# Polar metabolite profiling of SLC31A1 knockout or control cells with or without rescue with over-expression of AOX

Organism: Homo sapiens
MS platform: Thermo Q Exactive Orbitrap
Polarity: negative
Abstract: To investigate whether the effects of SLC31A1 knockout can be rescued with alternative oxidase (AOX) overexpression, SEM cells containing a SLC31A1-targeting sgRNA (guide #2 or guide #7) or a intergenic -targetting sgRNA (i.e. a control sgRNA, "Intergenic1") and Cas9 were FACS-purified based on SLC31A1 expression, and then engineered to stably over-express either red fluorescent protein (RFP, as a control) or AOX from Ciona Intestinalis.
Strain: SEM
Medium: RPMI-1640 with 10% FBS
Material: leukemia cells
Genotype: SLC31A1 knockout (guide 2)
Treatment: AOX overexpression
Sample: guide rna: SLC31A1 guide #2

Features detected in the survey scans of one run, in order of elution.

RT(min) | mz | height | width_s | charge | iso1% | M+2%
2.92 | 153.031 | 1.4e5 | 27 | - | - | -
2.92 | 121.999 | 1.2e5 | 7 | - | - | -
2.92 | 73.029 | 1.2e5 | 10 | - | - | -
2.92 | 480.891 | 1.0e5 | 10 | - | - | -
2.94 | 290.979 | 5.0e5 | 27 | 1 | 17 | -
2.97 | 167.994 | 1.0e6 | 15 | - | - | -
2.97 | 490.881 | 5.0e5 | 34 | - | - | -
2.97 | 382.973 | 4.6e5 | 25 | - | - | -
2.97 | 166.999 | 4.3e5 | 16 | - | - | -
2.97 | 174.997 | 2.0e5 | 7 | - | - | -
2.97 | 186.005 | 1.8e5 | 7 | - | - | -
2.97 | 149.043 | 1.7e5 | 15 | - | - | -
2.97 | 150.998 | 1.5e5 | 31 | - | - | -
2.97 | 112.988 | 1.5e5 | 6 | - | - | -
2.97 | 224.987 | 1.4e5 | 4 | - | - | -
2.97 | 240.052 | 1.2e5 | 4 | - | - | -
2.97 | 89.027 | 1.1e5 | 42 | - | - | -
2.97 | 143.072 | 1.1e5 | 9 | - | - | -
2.97 | 142.051 | 9.8e4 | 9 | - | - | -
2.97 | 177.997 | 9.7e4 | 13 | - | - | -
2.97 | 311.089 | 9.2e4 | 10 | - | - | -
2.97 | 268.073 | 8.6e4 | 7 | - | - | -
2.98 | 398.002 | 1.8e5 | 4 | - | - | -
2.99 | 194.011 | 1.4e6 | 92 | - | - | -
2.99 | 124.991 | 1.3e6 | 13 | - | - | -
2.99 | 136.994 | 9.2e5 | 74 | - | - | -
2.99 | 274.057 | 3.5e5 | 22 | - | - | -
2.99 | 212.057 | 1.2e5 | 16 | - | - | -
2.99 | 119.025 | 1.0e5 | 10 | - | - | -
3.01 | 461.908 | 4.5e5 | 26 | - | - | -
3.01 | 123.008 | 3.7e5 | 9 | - | - | -
3.01 | 149.000 | 3.7e5 | 15 | - | - | -
3.01 | 216.933 | 3.4e5 | 25 | - | - | -
3.01 | 178.986 | 3.4e5 | 6 | - | - | -
3.01 | 171.013 | 2.3e5 | 18 | - | - | -
3.01 | 153.988 | 2.2e5 | 6 | - | - | -
3.01 | 454.057 | 1.1e5 | 12 | - | - | -
3.01 | 413.030 | 1.0e5 | 9 | - | - | -
3.01 | 209.009 | 9.2e4 | 6 | - | - | -
3.01 | 672.911 | 8.3e4 | 12 | - | - | -
3.04 | 274.984 | 1.7e6 | 25 | - | - | -
3.04 | 151.964 | 9.1e5 | 29 | - | - | -
3.04 | 180.996 | 2.8e5 | 63 | - | - | -
3.04 | 414.919 | 1.7e5 | 22 | - | - | -
3.04 | 96.977 | 1.3e5 | 40 | - | - | -
3.04 | 157.087 | 9.2e4 | 7 | - | - | -
3.06 | 366.979 | 1.1e6 | 25 | - | - | -
3.06 | 260.923 | 3.8e5 | 24 | - | - | -
3.06 | 71.014 | 2.8e5 | 18 | - | - | -
3.06 | 392.987 | 2.6e5 | 25 | - | - | -
3.06 | 179.056 | 2.3e5 | 21 | - | - | -
3.06 | 462.902 | 1.8e5 | 25 | - | - | -
3.06 | 552.935 | 1.4e5 | 7 | - | - | -
3.06 | 413.960 | 1.4e5 | 4 | - | - | -
3.06 | 379.992 | 1.2e5 | 9 | - | - | -
3.06 | 456.972 | 9.9e4 | 31 | - | - | -
3.06 | 223.072 | 8.8e4 | 6 | - | - | -
3.09 | 135.030 | 1.2e6 | 18 | - | - | -
3.09 | 89.024 | 1.1e6 | 19 | - | - | -
3.09 | 117.019 | 9.3e5 | 15 | - | - | -
3.09 | 169.014 | 3.1e5 | 16 | - | - | -
3.09 | 153.988 | 2.9e5 | 6 | - | - | -
3.09 | 94.996 | 2.5e5 | 9 | - | - | -
3.09 | 184.969 | 2.4e5 | 6 | - | - | -
3.09 | 171.030 | 2.4e5 | 18 | - | - | -
3.09 | 118.030 | 2.2e5 | 67 | - | - | -
3.09 | 427.176 | 2.0e5 | 9 | - | - | -
3.09 | 126.020 | 1.7e5 | 7 | - | - | -
3.09 | 145.051 | 1.3e5 | 24 | - | - | -
3.09 | 140.035 | 9.8e4 | 7 | - | - | -
3.09 | 108.004 | 9.0e4 | 13 | - | - | -
3.09 | 250.018 | 8.9e4 | 4 | - | - | -
3.11 | 426.985 | 3.9e5 | 12 | - | - | -
3.11 | 152.971 | 1.2e6 | 32 | - | - | -
3.11 | 161.009 | 5.3e5 | 15 | - | - | -
3.11 | 191.020 | 1.4e5 | 15 | - | - | -
3.11 | 341.957 | 1.2e5 | 12 | - | - | -
3.11 | 222.988 | 1.2e5 | 6 | - | - | -
3.11 | 230.962 | 1.2e5 | 4 | - | - | -
3.11 | 201.973 | 1.1e5 | 6 | - | - | -
3.13 | 353.051 | 8.3e4 | 3 | - | - | -
3.13 | 385.947 | 7.9e4 | 4 | - | - | -
3.14 | 396.999 | 8.8e5 | 28 | - | - | -
3.14 | 150.986 | 6.0e5 | 21 | - | - | -
3.14 | 120.009 | 5.2e5 | 71 | - | - | -
3.14 | 876.869 | 3.1e5 | 13 | - | - | -
3.14 | 293.953 | 2.9e5 | 6 | - | - | -
3.14 | 886.860 | 2.9e5 | 12 | - | - | -
3.14 | 430.941 | 2.7e5 | 9 | - | - | -
3.14 | 141.955 | 2.0e5 | 15 | - | - | -
3.14 | 200.998 | 1.9e5 | 6 | - | - | -
3.14 | 148.946 | 1.6e5 | 10 | - | - | -
3.14 | 108.995 | 1.5e5 | 6 | - | - | -
3.14 | 136.990 | 1.5e5 | 6 | - | - | -
3.14 | 404.930 | 1.3e5 | 12 | - | - | -
3.14 | 130.051 | 1.2e5 | 9 | - | - | -
3.14 | 256.066 | 1.2e5 | 3 | - | - | -
3.14 | 570.042 | 8.2e4 | 4 | - | - | -
3.16 | 325.020 | 1.1e5 | 12 | - | - | -
3.16 | 220.019 | 1.4e6 | 67 | - | - | -
3.16 | 854.889 | 1.2e6 | 16 | 1 | 43 | 46
3.16 | 154.015 | 9.0e5 | 24 | - | - | -
3.16 | 161.036 | 4.4e5 | 22 | - | - | -
3.16 | 426.899 | 3.4e5 | 10 | - | - | -
3.16 | 165.993 | 3.0e5 | 65 | - | - | -
3.16 | 87.045 | 2.8e5 | 15 | - | - | -
3.16 | 127.004 | 2.7e5 | 140 | - | - | -
3.16 | 448.920 | 2.5e5 | 16 | - | - | -
3.16 | 370.036 | 1.3e5 | 13 | - | - | -
3.16 | 184.894 | 1.3e5 | 12 | - | - | -
3.16 | 381.981 | 1.2e5 | 7 | - | - | -
3.19 | 426.968 | 9.7e5 | 18 | - | - | -
3.19 | 367.971 | 7.0e5 | 25 | - | - | -
3.19 | 80.965 | 6.9e5 | 120 | - | - | -
3.19 | 426.976 | 3.2e5 | 12 | - | - | -
3.19 | 187.961 | 3.0e5 | 13 | - | - | -
3.19 | 125.997 | 2.7e5 | 10 | - | - | -
3.19 | 275.988 | 2.4e5 | 12 | - | - | -
3.19 | 127.968 | 2.3e5 | 9 | - | - | -
3.19 | 177.997 | 1.3e5 | 7 | - | - | -
3.19 | 263.955 | 1.2e5 | 6 | - | - | -
3.19 | 228.051 | 9.1e4 | 10 | - | - | -
3.21 | 426.999 | 6.7e5 | 21 | - | - | -
3.21 | 339.961 | 8.8e5 | 16 | - | - | -
3.21 | 122.995 | 7.4e5 | 6 | - | - | -
3.21 | 426.913 | 6.3e5 | 16 | - | - | -
3.21 | 114.968 | 4.9e5 | 16 | - | - | -
3.21 | 168.966 | 4.6e5 | 28 | - | - | -
3.21 | 106.996 | 4.3e5 | 10 | - | - | -
3.21 | 169.008 | 2.5e5 | 13 | - | - | -
3.21 | 133.041 | 1.9e5 | 9 | - | - | -
3.21 | 153.039 | 1.9e5 | 6 | - | - | -
3.21 | 176.028 | 1.4e5 | 10 | - | - | -
3.23 | 128.964 | 1.3e6 | 34 | - | - | -
3.23 | 261.959 | 8.3e5 | 24 | - | - | -
3.23 | 195.004 | 7.6e5 | 70 | - | - | -
3.23 | 844.899 | 4.4e5 | 4 | - | - | -
3.23 | 153.988 | 4.2e5 | 7 | - | - | -
3.23 | 133.051 | 3.2e5 | 13 | - | - | -
3.23 | 322.981 | 3.0e5 | 29 | - | - | -
3.23 | 383.965 | 2.3e5 | 7 | - | - | -
3.25 | 335.947 | 1.8e5 | 12 | - | - | -
3.26 | 294.961 | 1.4e6 | 31 | - | - | -
3.26 | 170.958 | 1.2e6 | 28 | - | - | -
3.26 | 430.930 | 1.1e6 | 21 | - | - | -
3.26 | 123.009 | 9.2e5 | 29 | - | - | -
3.26 | 212.965 | 5.4e5 | 21 | - | - | -
3.26 | 211.073 | 5.3e5 | 13 | - | - | -
3.26 | 149.993 | 3.6e5 | 12 | - | - | -
3.26 | 619.961 | 2.7e5 | 4 | - | - | -
3.26 | 200.956 | 2.7e5 | 18 | - | - | -
3.26 | 299.041 | 2.2e5 | 4 | - | - | -
3.28 | 142.963 | 1.3e6 | 37 | - | - | -
3.28 | 87.009 | 8.3e5 | 41 | - | - | -
3.28 | 230.947 | 8.0e5 | 23 | - | - | -
3.28 | 87.884 | 5.6e5 | 7 | - | - | -
3.28 | 111.994 | 4.9e5 | 6 | - | - | -
3.28 | 229.954 | 3.7e5 | 18 | - | - | -
3.28 | 520.963 | 3.6e5 | 9 | - | - | -
3.28 | 92.014 | 2.5e5 | 19 | - | - | -
3.28 | 295.964 | 1.5e5 | 16 | - | - | -
3.30 | 302.967 | 4.1e5 | 13 | - | - | -
3.31 | 127.004 | 4.1e5 | 6 | - | - | -
3.33 | 290.957 | 3.3e5 | 15 | - | - | -
3.33 | 94.996 | 1.1e6 | 10 | - | - | -
3.33 | 277.995 | 9.4e5 | 6 | - | - | -
3.35 | 339.084 | 6.6e5 | 7 | - | - | -
3.36 | 293.968 | 1.3e6 | 42 | - | - | -
3.36 | 106.996 | 1.2e6 | 9 | - | - | -
3.36 | 73.029 | 7.0e5 | 12 | - | - | -
3.36 | 151.994 | 5.8e5 | 6 | - | - | -
3.36 | 268.046 | 4.3e5 | 3 | - | - | -
3.38 | 395.756 | 2.4e5 | 7 | - | - | -
3.38 | 153.988 | 1.1e6 | 7 | - | - | -
3.38 | 230.995 | 6.8e5 | 7 | - | - | -
3.38 | 228.008 | 4.5e5 | 7 | - | - | -
3.40 | 520.964 | 4.7e5 | 6 | - | - | -
3.41 | 167.989 | 7.9e5 | 35 | - | - | -
3.41 | 241.974 | 6.4e5 | 7 | - | - | -
3.41 | 87.996 | 5.0e5 | 10 | - | - | -
3.45 | 824.912 | 1.2e6 | 22 | - | - | -
3.45 | 255.062 | 9.3e5 | 25 | - | - | -
3.45 | 229.016 | 8.0e5 | 7 | - | - | -
3.45 | 275.013 | 4.6e5 | 4 | - | - | -
3.48 | 340.954 | 1.1e6 | 29 | - | - | -
3.48 | 226.018 | 1.1e6 | 8 | - | - | -
3.48 | 257.937 | 9.1e5 | 12 | - | - | -
3.50 | 228.008 | 1.1e6 | 7 | - | - | -
3.50 | 87.996 | 9.4e5 | 7 | - | - | -
3.53 | 277.991 | 1.7e6 | 11 | - | - | -
3.53 | 230.995 | 1.2e6 | 6 | - | - | -
3.55 | 262.988 | 1.3e6 | 16 | - | - | -
3.55 | 234.985 | 1.0e6 | 7 | - | - | -
3.55 | 138.002 | 8.6e5 | 6 | - | - | -
3.55 | 108.003 | 7.7e5 | 18 | - | - | -
3.55 | 246.985 | 6.6e5 | 3 | - | - | -
3.55 | 306.843 | 6.4e5 | 4 | - | - | -
3.58 | 168.046 | 1.3e6 | 10 | - | - | -
3.58 | 198.014 | 1.0e6 | 12 | - | - | -
3.58 | 188.984 | 9.5e5 | 7 | - | - | -
3.58 | 165.067 | 9.1e5 | 9 | - | - | -
3.58 | 185.961 | 8.9e5 | 35 | - | - | -
3.58 | 138.942 | 8.4e5 | 12 | - | - | -
3.60 | 206.990 | 1.0e6 | 13 | - | - | -
3.60 | 78.906 | 8.6e5 | 13 | - | - | -
3.60 | 241.974 | 6.9e5 | 14 | - | - | -
3.60 | 88.106 | 5.5e5 | 10 | - | - | -
3.62 | 291.957 | 1.5e6 | 41 | - | - | -
3.62 | 200.984 | 1.3e6 | 6 | - | - | -
3.62 | 140.990 | 7.5e5 | 12 | - | - | -
3.67 | 229.016 | 1.4e6 | 7 | - | - | -
3.67 | 243.986 | 1.4e6 | 12 | - | - | -
3.67 | 150.990 | 1.0e6 | 6 | - | - | -
3.67 | 234.985 | 9.4e5 | 12 | - | - | -
3.69 | 395.051 | 1.3e6 | 6 | - | - | -
3.70 | 618.958 | 1.5e6 | 33 | - | - | -
3.70 | 197.006 | 1.1e6 | 7 | - | - | -
3.70 | 76.748 | 8.5e5 | 10 | - | - | -
3.75 | 228.008 | 1.6e6 | 6 | - | - | -
3.75 | 201.996 | 9.4e5 | 7 | - | - | -
3.75 | 139.029 | 9.0e5 | 9 | - | - | -
3.75 | 128.964 | 7.9e5 | 6 | - | - | -
3.77 | 228.997 | 8.5e5 | 9 | - | - | -
3.79 | 259.955 | 6.8e5 | 7 | - | - | -
3.80 | 291.956 | 1.3e6 | 3 | - | - | -
3.82 | 178.987 | 1.5e6 | 9 | - | - | -
3.82 | 194.011 | 1.4e6 | 9 | - | - | -
3.82 | 200.984 | 1.1e6 | 7 | - | - | -
3.82 | 76.748 | 9.1e5 | 9 | - | - | -
3.84 | 180.988 | 1.2e6 | 9 | - | - | -
3.84 | 255.234 | 5.6e5 | 9 | - | - | -
3.87 | 176.984 | 1.3e6 | 7 | - | - | -
3.87 | 306.842 | 1.1e6 | 6 | - | - | -
3.87 | 138.943 | 1.1e6 | 7 | - | - | -
3.87 | 88.107 | 9.6e5 | 7 | - | - | -
3.92 | 382.967 | 1.1e6 | 4 | - | - | -
3.94 | 307.015 | 1.4e6 | 29 | - | - | -
3.94 | 243.985 | 1.6e6 | 10 | - | - | -
3.94 | 140.990 | 1.4e6 | 9 | - | - | -
3.94 | 229.016 | 1.3e6 | 8 | - | - | -
3.94 | 241.975 | 9.4e5 | 6 | - | - | -
3.97 | 94.981 | 1.4e6 | 10 | - | - | -
3.97 | 307.128 | 1.0e6 | 10 | - | - | -
3.97 | 141.985 | 1.0e6 | 6 | - | - | -
3.97 | 275.012 | 9.2e5 | 9 | - | - | -
4.01 | 255.235 | 4.5e5 | 7 | - | - | -
4.02 | 179.996 | 1.6e6 | 13 | - | - | -
4.04 | 200.983 | 1.5e6 | 6 | - | - | -
4.06 | 263.973 | 9.2e5 | 3 | - | - | -
4.06 | 78.906 | 1.2e6 | 29 | - | - | -
4.08 | 243.989 | 1.2e6 | 8 | - | - | -
4.09 | 195.004 | 9.7e5 | 6 | - | - | -
4.11 | 243.985 | 1.5e6 | 9 | - | - | -
4.11 | 618.958 | 1.3e6 | 18 | - | - | -
4.13 | 382.947 | 1.2e6 | 9 | - | - | -
4.14 | 228.008 | 1.7e6 | 9 | - | - | -
4.16 | 229.016 | 1.3e6 | 6 | - | - | -
4.18 | 275.013 | 1.4e6 | 7 | - | - | -
4.18 | 261.228 | 8.0e5 | 6 | - | - | -
4.19 | 173.007 | 1.5e6 | 15 | - | - | -
4.19 | 201.996 | 1.2e6 | 13 | - | - | -
4.19 | 76.748 | 1.2e6 | 31 | - | - | -
4.19 | 302.015 | 1.1e6 | 15 | - | - | -
4.21 | 259.963 | 1.7e6 | 7 | - | - | -
4.21 | 139.029 | 1.5e6 | 15 | - | - | -
4.21 | 422.997 | 1.4e6 | 24 | - | - | -
4.21 | 273.969 | 1.3e6 | 7 | - | - | -
4.26 | 235.978 | 1.3e6 | 9 | - | - | -
4.28 | 234.970 | 1.5e6 | 7 | - | - | -
4.28 | 88.106 | 1.5e6 | 6 | - | - | -
4.28 | 178.987 | 1.4e6 | 9 | - | - | -
4.31 | 175.982 | 1.6e6 | 9 | - | - | -
4.33 | 394.883 | 1.7e6 | 3 | - | - | -
4.33 | 241.974 | 1.6e6 | 12 | - | - | -
4.33 | 173.007 | 1.5e6 | 6 | - | - | -
4.36 | 138.942 | 1.2e6 | 16 | - | - | -
4.36 | 618.960 | 9.8e5 | 4 | - | - | -
4.38 | 350.953 | 8.7e5 | 6 | - | - | -
4.41 | 306.842 | 1.1e6 | 12 | - | - | -
4.43 | 108.003 | 1.5e6 | 6 | - | - | -
4.45 | 260.013 | 1.1e6 | 18 | - | - | -
4.46 | 259.963 | 1.6e6 | 9 | - | - | -
4.48 | 228.008 | 1.5e6 | 7 | - | - | -
4.48 | 307.127 | 9.2e5 | 6 | - | - | -
4.51 | 286.971 | 1.3e6 | 6 | - | - | -
4.53 | 88.106 | 1.6e6 | 7 | - | - | -
4.55 | 395.927 | 1.3e6 | 6 | - | - | -
4.55 | 275.013 | 1.5e6 | 6 | - | - | -
4.55 | 307.128 | 1.4e6 | 13 | - | - | -
4.55 | 306.840 | 1.3e6 | 3 | - | - | -
4.58 | 154.047 | 1.5e6 | 13 | - | - | -
4.63 | 139.030 | 1.5e6 | 18 | - | - | -
4.65 | 129.019 | 1.4e6 | 9 | - | - | -
4.65 | 76.748 | 1.1e6 | 7 | - | - | -
4.67 | 394.773 | 1.6e6 | 7 | - | - | -
4.68 | 228.008 | 1.4e6 | 12 | - | - | -
4.68 | 154.048 | 9.8e5 | 6 | - | - | -
4.70 | 275.013 | 1.3e6 | 5 | - | - | -
4.73 | 188.984 | 1.6e6 | 6 | - | - | -
4.75 | 263.974 | 1.2e6 | 6 | - | - | -
4.77 | 289.982 | 7.3e5 | 6 | - | - | -
4.78 | 178.987 | 1.5e6 | 19 | - | - | -
4.82 | 235.978 | 1.6e6 | 13 | - | - | -
4.82 | 123.990 | 1.2e6 | 6 | - | - | -
4.85 | 275.013 | 1.3e6 | 4 | - | - | -
4.92 | 141.985 | 1.2e6 | 9 | - | - | -
4.97 | 78.906 | 1.5e6 | 35 | - | - | -
4.99 | 229.962 | 1.6e6 | 50 | - | - | -
5.00 | 228.008 | 1.5e6 | 7 | - | - | -
5.00 | 76.748 | 1.3e6 | 24 | - | - | -
5.02 | 258.023 | 1.5e6 | 6 | - | - | -
5.07 | 235.977 | 1.6e6 | 3 | - | - | -
5.07 | 154.047 | 1.2e6 | 19 | - | - | -
5.09 | 273.961 | 9.7e5 | 9 | - | - | -
5.09 | 259.949 | 9.3e5 | 9 | - | - | -
5.09 | 197.006 | 1.5e6 | 7 | - | - | -
5.09 | 108.004 | 1.4e6 | 18 | - | - | -
5.12 | 234.985 | 1.4e6 | 16 | - | - | -
5.12 | 310.977 | 1.3e6 | 11 | - | - | -
5.14 | 152.985 | 1.7e6 | 6 | - | - | -
5.14 | 175.982 | 1.4e6 | 7 | - | - | -
5.14 | 156.996 | 1.3e6 | 7 | - | - | -
5.14 | 306.843 | 1.1e6 | 5 | - | - | -
5.16 | 259.955 | 8.7e5 | 9 | - | - | -
5.17 | 241.974 | 1.7e6 | 5 | - | - | -
5.17 | 201.997 | 1.6e6 | 9 | - | - | -
5.17 | 200.983 | 1.5e6 | 18 | - | - | -
5.17 | 244.007 | 1.1e6 | 4 | - | - | -
5.19 | 156.001 | 1.7e6 | 10 | - | - | -
5.19 | 197.481 | 1.5e6 | 7 | - | - | -
5.22 | 173.007 | 1.2e6 | 6 | - | - | -
5.22 | 78.906 | 9.9e5 | 10 | - | - | -
5.24 | 257.939 | 1.4e6 | 7 | - | - | -
5.24 | 184.023 | 1.2e6 | 10 | - | - | -
5.24 | 170.020 | 1.1e6 | 9 | - | - | -
5.27 | 108.003 | 1.5e6 | 10 | - | - | -
5.27 | 243.985 | 1.5e6 | 9 | - | - | -
5.27 | 188.984 | 1.1e6 | 6 | - | - | -
5.27 | 201.002 | 1.0e6 | 6 | - | - | -
5.27 | 171.028 | 7.8e5 | 6 | - | - | -
5.29 | 394.883 | 1.3e6 | 6 | - | - | -
5.29 | 154.994 | 1.2e6 | 6 | - | - | -
5.29 | 307.129 | 8.5e5 | 3 | - | - | -
5.33 | 276.016 | 1.7e6 | 18 | - | - | -
5.34 | 217.020 | 1.4e6 | 13 | - | - | -
5.34 | 122.007 | 5.2e5 | 6 | - | - | -
5.36 | 197.977 | 1.2e6 | 9 | - | - | -
5.36 | 122.025 | 9.7e5 | 6 | - | - | -
5.36 | 230.995 | 8.6e5 | 6 | - | - | -
5.38 | 292.965 | 9.0e5 | 32 | - | - | -
5.39 | 167.988 | 8.4e5 | 6 | - | - | -
5.39 | 416.947 | 5.2e5 | 7 | - | - | -
5.44 | 138.990 | 1.3e6 | 15 | - | - | -
5.44 | 87.996 | 8.2e5 | 7 | - | - | -
5.44 | 76.748 | 4.6e5 | 21 | - | - | -
5.44 | 170.019 | 4.5e5 | 6 | - | - | -
5.46 | 262.988 | 1.1e6 | 21 | - | - | -
5.46 | 759.974 | 1.1e6 | 16 | - | - | -
5.46 | 258.027 | 7.7e5 | 4 | - | - | -
5.48 | 303.957 | 3.7e5 | 9 | - | - | -
5.49 | 214.995 | 1.1e6 | 32 | - | - | -
5.49 | 147.015 | 6.1e5 | 9 | - | - | -
5.51 | 232.986 | 1.5e6 | 3 | - | - | -
5.51 | 201.021 | 1.1e6 | 19 | - | - | -
5.51 | 138.968 | 3.8e5 | 6 | - | - | -
5.54 | 259.970 | 1.1e6 | 24 | - | - | -
5.54 | 87.996 | 7.9e5 | 6 | - | - | -
5.54 | 230.995 | 6.5e5 | 6 | - | - | -
5.54 | 353.975 | 6.3e5 | 13 | - | - | -
5.54 | 234.985 | 5.9e5 | 10 | - | - | -
5.56 | 222.982 | 7.5e5 | 21 | - | - | -
5.56 | 205.974 | 6.6e5 | 6 | - | - | -
5.59 | 307.003 | 1.3e6 | 13 | - | - | -
5.59 | 159.030 | 9.3e5 | 21 | - | - | -
5.59 | 138.943 | 4.2e5 | 7 | - | - | -
5.59 | 307.131 | 3.5e5 | 3 | - | - | -
5.60 | 587.993 | 2.7e5 | 6 | - | - | -
5.61 | 246.023 | 1.1e6 | 5 | - | - | -
5.61 | 156.996 | 8.1e5 | 29 | - | - | -
5.61 | 258.086 | 7.1e5 | 6 | - | - | -
5.61 | 241.974 | 5.5e5 | 9 | - | - | -
5.63 | 394.897 | 1.6e6 | 6 | - | - | -
5.63 | 141.019 | 1.4e6 | 21 | - | - | -
5.63 | 184.023 | 9.3e5 | 21 | - | - | -
5.63 | 217.020 | 7.4e5 | 9 | - | - | -
5.66 | 256.047 | 8.2e5 | 6 | - | - | -
5.66 | 258.098 | 5.9e5 | 3 | - | - | -
5.66 | 338.958 | 4.8e5 | 11 | - | - | -
5.66 | 380.987 | 3.6e5 | 4 | - | - | -
5.68 | 87.997 | 1.1e6 | 12 | - | - | -
5.68 | 258.025 | 7.1e5 | 7 | - | - | -
5.68 | 205.974 | 6.3e5 | 12 | - | - | -
5.68 | 186.957 | 5.6e5 | 7 | - | - | -
5.71 | 90.028 | 6.7e5 | 18 | - | - | -
5.71 | 243.985 | 5.5e5 | 6 | - | - | -
5.71 | 199.022 | 3.6e5 | 6 | - | - | -
5.73 | 258.004 | 1.6e6 | 13 | - | - | -
5.73 | 307.015 | 7.0e5 | 10 | - | - | -
5.73 | 394.751 | 1.4e6 | 16 | - | - | -
5.73 | 154.996 | 1.4e6 | 12 | - | - | -
